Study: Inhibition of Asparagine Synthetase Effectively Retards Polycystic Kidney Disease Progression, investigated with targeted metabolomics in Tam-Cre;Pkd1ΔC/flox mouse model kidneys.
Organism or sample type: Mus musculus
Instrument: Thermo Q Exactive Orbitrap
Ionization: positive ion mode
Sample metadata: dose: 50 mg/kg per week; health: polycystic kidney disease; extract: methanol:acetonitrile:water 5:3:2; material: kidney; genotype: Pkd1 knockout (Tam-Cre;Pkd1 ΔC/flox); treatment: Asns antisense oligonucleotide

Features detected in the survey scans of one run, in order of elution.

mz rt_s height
568.340 187 1.4e5
228.196 187 1.3e5
778.046 187 8.4e4
578.724 187 6.8e4
524.374 188 7.3e4
577.072 188 6.1e4
777.543 188 9.6e4
564.049 188 9.5e4
526.026 188 8.8e4
755.531 188 1.3e5
758.009 188 6.8e4
522.436 188 1.8e5
562.397 188 7.9e4
733.519 189 1.3e5
735.996 190 8.7e4
547.721 190 8.3e4
549.373 190 7.1e4
713.983 190 9.5e4
533.046 190 5.5e4
711.505 191 1.6e5
769.040 191 1.1e5
534.698 191 5.7e4
471.366 191 8.1e4
466.410 191 6.0e4
691.970 191 8.8e4
689.492 191 1.4e5
746.528 192 8.0e4
749.004 192 5.7e4
667.479 193 1.8e5
669.957 193 8.3e4
924.270 193 6.7e4
110.020 193 1.4e6
645.466 193 1.7e5
725.015 193 8.7e4
925.271 193 6.6e4
647.944 193 1.0e5
726.991 193 5.6e4
163.098 194 8.7e5
645.968 194 1.3e5
123.079 194 1.2e6
